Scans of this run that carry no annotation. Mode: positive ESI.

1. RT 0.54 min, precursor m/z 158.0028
**++ (5-25%)** 78.9977
**+++ (25-60%)** 97.0081
**++++ (60-100%)** 106.9923, 125.0027

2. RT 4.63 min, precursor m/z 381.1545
**+++ (25-60%)** 157.1013, 171.1170, 173.0961, 203.1063, 215.1068, 239.1069, 243.1016, 243.1384, 257.1168, 275.1281, 285.1120, 289.1438, 335.1503, 346.1328
**++++ (60-100%)** 229.1219, 271.1331, 299.1279, 317.1388, 345.1340, 363.1470, 364.1398, 381.1581

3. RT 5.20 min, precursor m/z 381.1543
**+++ (25-60%)** 145.1011, 157.1010, 187.1118, 215.1071, 229.1223, 229.1581, 243.1381, 257.1171, 275.1281, 289.1439, 303.1235, 335.1494, 345.1706, 364.1400
**++++ (60-100%)** 105.0702, 119.0857, 271.1331, 299.1281, 317.1388, 345.1334, 363.1414, 381.1500

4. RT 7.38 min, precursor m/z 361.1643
**++ (5-25%)** 105.0702, 107.0860, 145.1014, 159.1171, 173.0964, 183.1170, 209.1327, 213.1272, 255.1387, 269.1539, 283.1331, 297.1851, 301.1436, 325.1432, 325.1804, 326.2117
**+++ (25-60%)** 227.1430, 297.1488, 315.1590, 343.1536, 343.1912
**++++ (60-100%)** 361.1632

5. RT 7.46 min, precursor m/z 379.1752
**+++ (25-60%)** 84.0813, 107.0859, 109.0650, 119.0858, 145.1012, 157.1013, 171.1167, 213.1272, 227.1430, 255.1378, 273.1483, 297.1488, 301.1435, 344.1565, 361.2016
**++++ (60-100%)** 269.1537, 315.1592, 333.1695, 343.1537, 361.1637, 362.1669, 379.1728

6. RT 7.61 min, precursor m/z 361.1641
**++ (5-25%)** 107.0860, 109.0651, 119.0860, 157.1012, 161.0962, 171.1168, 195.1173, 209.1327, 227.1433, 255.1381, 269.1538, 283.1334, 297.1849, 301.1440, 315.1962, 325.1436, 325.1802
**+++ (25-60%)** 297.1490, 315.1593, 343.1540, 343.1911
**++++ (60-100%)** 361.1635

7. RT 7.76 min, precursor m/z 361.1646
**++ (5-25%)** 107.0859, 119.0859, 133.1013, 145.1015, 157.1014, 171.1169, 237.1282, 241.1219, 255.1377, 269.1535, 283.1353, 301.1431, 301.1801, 315.1960, 325.1431, 325.1800
**+++ (25-60%)** 297.1486, 297.1850, 315.1590, 343.1533, 343.1912
**++++ (60-100%)** 361.1630

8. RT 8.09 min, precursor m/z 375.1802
**++ (5-25%)** 93.0703, 105.0702, 107.0859, 109.0653, 119.0857, 121.1018, 133.1008, 145.1013, 185.1324, 223.1488, 255.1385, 269.1542, 283.1697, 297.1492, 311.1646, 311.2012, 315.1593, 339.1588, 357.2069
**+++ (25-60%)** 329.1747, 357.1674
**++++ (60-100%)** 375.1789

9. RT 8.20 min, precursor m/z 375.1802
**++ (5-25%)** 93.0701, 105.0704, 107.0860, 119.0859, 121.1014, 135.0805, 157.1009, 159.0804, 159.1173, 171.1167, 209.1325, 269.1539, 297.1490, 311.1642, 311.2016, 315.1598, 329.1754, 339.1635, 339.1969
**+++ (25-60%)** 357.1697, 357.2077
**++++ (60-100%)** 375.1790

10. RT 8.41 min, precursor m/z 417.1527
**++ (5-25%)** 81.0705, 93.0705, 107.0862, 109.0654, 123.0806, 135.0807, 149.0967, 161.0968, 171.1174, 173.0963, 299.9026, 303.0851, 371.2223, 399.1804
**+++ (25-60%)** 95.0863, 105.0702, 119.0862, 121.1021, 133.1014, 145.1011, 399.2236
**++++ (60-100%)** 417.1509

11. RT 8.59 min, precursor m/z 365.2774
**+++ (25-60%)** 95.0861, 105.0702, 107.0860, 109.0655, 109.1016, 119.0859, 121.1015, 126.0526, 157.1007, 159.1169, 171.1169, 185.1322, 269.1542, 283.1699, 287.1651, 301.1803, 307.2720, 329.1753, 330.1787, 348.1882
**++++ (60-100%)** 347.1856, 365.2733

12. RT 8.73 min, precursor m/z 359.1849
**++ (5-25%)** 81.0704, 107.0858, 119.0857, 121.1015, 133.1013, 135.0804, 145.1013, 157.1014, 159.0805, 159.1172, 161.0964, 171.1168, 173.0964, 199.1116, 267.1374, 281.1536, 285.1487, 295.1694, 313.1800, 341.1741, 341.2119
**++++ (60-100%)** 359.1840

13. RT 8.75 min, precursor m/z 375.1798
**++ (5-25%)** 105.0703, 107.0861, 119.0859, 121.1015, 133.1013, 135.0805, 159.1170, 161.0961, 173.0967, 255.1376, 269.1531, 297.1851, 311.1643, 311.2007, 329.1750, 339.1584, 339.1951
**+++ (25-60%)** 157.1011, 297.1487, 357.1689, 357.2064
**++++ (60-100%)** 375.1784

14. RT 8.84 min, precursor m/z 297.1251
**++ (5-25%)** 81.0705, 95.0861, 107.0860, 119.0857, 131.0857, 133.1015, 145.1010, 159.0804, 159.1173, 173.1323, 181.0416, 187.0755, 195.0562, 197.1324, 201.1276, 219.1374, 223.0524, 237.1036, 241.0628, 261.1478, 279.1116
**++++ (60-100%)** 297.1236

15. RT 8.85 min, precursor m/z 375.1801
**++ (5-25%)** 81.0705, 95.0858, 107.0858, 121.1014, 157.1013, 159.0802, 159.1167, 171.1167, 197.1328, 225.1267, 269.1542, 297.1479, 311.2004, 315.1592, 339.1585, 339.1964
**+++ (25-60%)** 133.1011, 145.1011, 311.1647, 357.1685, 357.2071
**++++ (60-100%)** 375.1779

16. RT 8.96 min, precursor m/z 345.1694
**++ (5-25%)** 93.0704, 105.0703, 107.0860, 109.0652, 119.0857, 133.1013, 145.1011, 157.1012, 165.0911, 171.1175, 183.1169, 197.1330, 225.1274, 229.1214, 239.1426, 243.1377, 281.1544, 285.1494
**+++ (25-60%)** 299.1645, 327.1587, 327.1962
**++++ (60-100%)** 345.1681

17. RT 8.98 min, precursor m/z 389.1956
**++ (5-25%)** 93.0704, 105.0702, 109.1015, 119.0856, 121.1013, 133.1014, 135.0805, 145.1011, 157.1012, 159.1171, 173.0960, 325.2160, 329.1749, 343.1913, 353.2118, 371.2231
**+++ (25-60%)** 107.0859, 109.0649, 325.1794, 353.1733, 371.1824
**++++ (60-100%)** 389.1932

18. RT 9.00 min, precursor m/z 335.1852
**+++ (25-60%)** 93.0704, 95.0860, 105.0703, 107.0858, 109.1016, 119.0859, 131.0858, 133.1015, 145.1010, 157.1016, 159.1166, 171.1171, 173.1324, 197.1328, 257.1536, 271.1691, 275.1644, 299.1639, 318.1781
**++++ (60-100%)** 289.1795, 317.1747, 335.1844

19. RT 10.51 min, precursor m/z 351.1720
**+++ (25-60%)** 93.0705, 105.0702, 109.0648, 131.0854, 145.1015, 147.1164, 157.1008, 173.1324, 185.1322, 195.1174, 199.1120, 213.1636
**++++ (60-100%)** 81.0706, 95.0859, 107.0859, 109.1015, 119.0857, 121.1014, 133.1013, 171.1169, 197.1322, 255.1750

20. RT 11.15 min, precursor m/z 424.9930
**++ (5-25%)** 81.0706, 83.0864, 93.0702, 95.0859, 97.1017, 109.0645, 109.1017, 119.0863, 123.1174, 145.1010, 159.1176, 171.0818, 175.1495, 247.1468, 276.9072, 309.2227, 390.2887
**++++ (60-100%)** 424.9930

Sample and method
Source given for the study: environmental samples
Acquired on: Q Exactive
Study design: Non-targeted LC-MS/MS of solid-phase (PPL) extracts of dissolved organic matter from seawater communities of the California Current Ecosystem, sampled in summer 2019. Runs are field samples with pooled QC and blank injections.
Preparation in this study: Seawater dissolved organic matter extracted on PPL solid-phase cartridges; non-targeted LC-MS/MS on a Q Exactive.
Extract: PPL solid-phase extraction
Material: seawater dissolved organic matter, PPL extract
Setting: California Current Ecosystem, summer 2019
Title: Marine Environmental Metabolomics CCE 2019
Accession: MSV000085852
